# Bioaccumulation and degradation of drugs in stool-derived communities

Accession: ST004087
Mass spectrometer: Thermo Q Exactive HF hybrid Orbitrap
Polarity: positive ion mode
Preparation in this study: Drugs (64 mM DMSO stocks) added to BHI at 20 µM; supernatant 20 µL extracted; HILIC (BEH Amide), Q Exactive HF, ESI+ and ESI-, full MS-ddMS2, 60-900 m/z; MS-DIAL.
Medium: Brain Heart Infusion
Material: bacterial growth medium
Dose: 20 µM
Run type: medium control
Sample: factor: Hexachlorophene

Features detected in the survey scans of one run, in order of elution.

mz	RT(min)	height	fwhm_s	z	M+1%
72.0813	0.34	3.8e6	13	-	-
285.8936	0.34	3.6e6	2	-	-
159.1492	0.34	3.3e6	1	-	-
115.1232	0.34	2.9e6	1	-	-
464.7227	0.34	2.8e6	1	-	-
336.8026	0.34	2.7e6	1	-	-
140.9618	0.34	2.5e6	1	-	-
238.2278	0.34	2.2e6	1	-	-
233.9149	0.34	1.9e6	1	-	-
142.9591	0.34	1.8e6	2	1	17
111.9686	0.34	1.7e6	2	-	-
88.0760	0.34	1.5e6	1	-	-
286.8916	0.34	1.5e6	2	-	-
145.9544	0.34	1.3e6	2	-	-
96.0811	0.34	1.3e6	1	-	-
313.1438	0.34	1.3e6	3	-	-
366.7981	0.34	1.1e6	2	-	-
137.1073	0.34	1.1e6	1	-	-
100.9324	0.34	9.1e5	2	-	-
212.0741	0.34	8.3e5	2	-	-
95.9738	0.34	7.4e5	2	-	-
147.9773	0.34	7.3e5	1	-	-
130.0976	0.34	6.7e5	2	-	-
462.7270	0.34	6.4e5	1	-	-
334.8077	0.34	6.2e5	1	-	-
314.8497	0.34	5.7e5	1	-	-
114.9645	0.34	5.6e5	2	-	-
466.7233	0.34	5.5e5	1	-	-
300.8975	0.34	5.2e5	1	-	-
146.9485	0.34	4.2e5	2	-	-
112.9561	0.34	3.9e5	2	-	-
147.0137	0.34	3.7e5	1	-	-
368.7939	0.34	3.3e5	2	-	-
118.0654	0.34	2.7e6	8	1	10
303.9041	0.34	1.6e6	1	-	-
72.9376	0.34	1.5e6	2	-	-
145.9793	0.34	1.5e6	2	-	-
364.7976	0.34	1.2e6	2	-	-
142.9910	0.34	1.0e6	1	-	-
128.9509	0.34	1.0e6	4	-	-
291.8844	0.34	8.8e5	2	-	-
116.9721	0.34	8.2e5	2	-	-
130.9666	0.34	6.7e5	2	-	-
98.9617	0.34	5.9e5	3	-	-
120.0808	0.34	5.4e5	1	-	-
210.0584	0.34	4.7e5	3	-	-
108.5177	0.34	4.5e5	1	-	-
163.9650	0.34	4.0e5	2	-	-
309.8954	0.34	4.0e5	2	-	-
437.8142	0.34	3.9e5	1	-	-
96.9616	0.34	3.8e5	4	-	-
114.9565	0.34	3.6e5	2	-	-
140.9958	0.35	2.7e6	6	-	-
326.9202	0.35	2.3e6	3	-	-
180.1595	0.35	1.6e6	4	-	-
405.8243	0.35	1.2e6	3	-	-
407.8246	0.35	1.1e6	3	-	-
332.9111	0.35	1.1e6	3	-	-
107.0706	0.35	1.0e6	4	-	-
433.8194	0.35	9.7e5	3	-	-
327.9182	0.35	8.8e5	3	-	-
377.8291	0.35	5.0e5	2	-	-
185.9834	0.35	5.0e5	6	-	-
183.9843	0.35	4.9e5	4	-	-
125.9724	0.35	4.8e5	5	-	-
107.5176	0.35	4.6e5	2	-	-
209.9460	0.35	4.5e5	5	-	-
313.9288	0.35	4.2e5	3	-	-
400.8452	0.35	3.5e5	3	-	-
166.0975	0.36	1.9e6	3	-	-
708.5119	0.36	1.7e6	1	1	48
692.3455	0.36	1.6e6	2	1	34
548.5040	0.36	1.3e6	1	-	-
202.1228	0.36	6.8e5	14	-	-
202.9962	0.36	4.6e5	4	-	-
355.8762	0.36	4.1e5	3	-	-
152.9950	0.36	3.5e5	6	-	-
680.4807	0.36	1.9e6	2	1	52
536.1656	0.36	1.5e6	2	1	49
199.1886	0.36	1.3e6	14	-	-
663.4536	0.36	1.2e6	2	1	54
129.9588	0.36	6.4e5	6	-	-
228.0076	0.36	6.1e5	6	-	-
65.4877	0.36	5.1e5	2	-	-
70.0656	0.36	5.1e5	5	-	-
610.1842	0.36	4.2e5	2	-	-
218.1540	0.36	3.6e5	4	-	-
119.0857	0.37	1.3e6	2	-	-
201.9912	0.37	7.7e5	3	-	-
279.1592	0.37	6.0e5	4	-	-
207.1241	0.37	5.8e5	4	-	-
605.3920	0.38	3.2e6	2	1	44
488.1942	0.38	1.3e6	2	-	-
96.3100	0.38	7.5e5	2	-	-
490.1916	0.38	7.2e5	2	-	-
537.5357	0.38	3.9e5	3	-	-
565.5669	0.38	3.6e5	4	-	-
338.3419	0.38	4.6e6	2	1	23
614.4638	0.38	4.2e6	1	-	-
183.1493	0.38	3.3e6	2	-	-
205.1436	0.38	2.3e6	2	-	-
358.2016	0.38	1.6e6	2	-	-
207.1380	0.38	1.2e6	2	-	-
477.3649	0.38	1.2e6	2	-	-
586.4323	0.38	1.0e6	2	-	-
367.2302	0.38	9.0e5	2	-	-
183.0803	0.38	8.0e5	2	-	-
135.0806	0.38	6.3e5	2	-	-
158.1540	0.38	5.9e5	5	-	-
325.2009	0.38	5.2e5	2	-	-
585.4008	0.38	4.7e5	3	-	-
399.2247	0.38	3.5e5	2	-	-
177.1122	0.39	2.5e6	2	-	-
381.2977	0.39	2.4e6	1	-	-
155.1180	0.39	2.1e6	3	-	-
226.1802	0.39	1.7e6	2	-	-
380.3373	0.39	1.0e6	2	-	-
220.1697	0.39	8.1e5	2	-	-
341.9239	0.39	7.0e5	6	-	-
421.2510	0.39	6.8e5	2	-	-
188.1282	0.39	6.2e5	2	-	-
559.1656	0.40	3.7e6	2	1	23
600.1922	0.40	3.0e6	2	1	28
454.2619	0.40	2.3e6	2	-	-
359.3158	0.40	2.3e6	2	-	-
130.0500	0.40	2.1e6	2	-	-
213.1388	0.40	1.6e6	2	-	-
500.2672	0.40	1.5e6	2	-	-
239.1279	0.40	1.5e6	2	-	-
217.1071	0.40	1.3e6	2	-	-
248.1477	0.40	1.3e6	2	-	-
165.1387	0.40	9.1e5	2	-	-
163.0754	0.40	8.2e5	2	-	-
175.1190	0.40	7.7e5	6	-	-
474.2367	0.40	5.1e5	2	-	-
331.2845	0.40	4.6e6	2	1	21
172.9564	0.40	3.6e6	2	-	-
531.1341	0.40	2.8e6	2	1	28
234.1323	0.40	2.4e6	2	-	-
369.2462	0.40	1.7e6	2	-	-
426.2303	0.40	1.6e6	2	-	-
250.1649	0.40	1.6e6	2	-	-
135.0918	0.40	1.5e6	3	-	-
313.2738	0.40	1.2e6	2	-	-
174.9534	0.40	1.1e6	1	-	-
64.0163	0.40	9.8e5	2	-	-
147.1129	0.40	8.8e5	3	-	-
178.1227	0.40	8.7e5	2	-	-
151.1231	0.40	8.5e5	2	-	-
188.0006	0.40	8.2e5	2	-	-
199.9754	0.40	7.5e5	2	-	-
213.9830	0.40	7.4e5	2	-	-
355.2845	0.41	3.6e6	2	-	-
373.2952	0.41	3.1e6	2	-	-
572.1609	0.41	2.5e6	2	1	30
222.1853	0.41	2.1e6	2	-	-
401.2405	0.41	1.9e6	2	-	-
207.0865	0.41	1.5e6	2	-	-
472.2360	0.41	1.4e6	2	-	-
348.3110	0.41	1.4e6	2	-	-
376.3422	0.41	8.5e5	3	-	-
391.2923	0.41	8.1e5	2	-	-
529.1389	0.41	3.8e5	2	-	-
345.2638	0.42	3.5e6	2	-	-
73.0653	0.42	3.2e6	2	-	-
311.1855	0.42	3.1e6	2	-	-
119.0858	0.42	1.9e6	2	-	-
228.1959	0.42	1.7e6	2	-	-
133.0649	0.42	1.4e6	2	-	-
209.1650	0.42	1.3e6	1	-	-
164.1071	0.42	1.1e6	3	-	-
262.0746	0.42	9.8e5	2	-	-
236.1283	0.42	9.2e5	2	-	-
306.2176	0.42	8.7e5	1	-	-
150.0915	0.42	8.5e5	3	-	-
91.0546	0.42	6.9e5	6	-	-
292.2020	0.42	6.2e5	2	-	-
240.1230	0.42	6.0e5	2	-	-
222.1126	0.42	5.6e5	2	-	-
95.0859	0.42	4.9e5	4	-	-
168.0657	0.42	3.3e5	4	-	-
231.0935	0.42	4.3e6	1	-	-
430.2008	0.42	3.8e6	2	-	-
181.1336	0.42	3.7e6	2	-	-
227.1755	0.42	3.6e6	1	-	-
207.1857	0.42	3.5e6	1	-	-
200.9958	0.42	3.5e6	12	-	-
179.1544	0.42	2.9e6	2	-	-
138.0914	0.42	2.9e6	2	-	-
223.9884	0.42	2.6e6	7	-	-
151.0755	0.42	2.5e6	2	-	-
170.1177	0.42	2.2e6	2	-	-
368.1269	0.42	2.1e6	1	-	-
422.3478	0.42	2.0e6	1	-	-
138.0551	0.42	2.0e6	7	-	-
184.1333	0.42	2.0e6	2	-	-
195.1493	0.42	1.9e6	2	-	-
227.1544	0.42	1.7e6	2	-	-
251.1854	0.42	1.6e6	1	-	-
218.1177	0.42	1.6e6	1	-	-
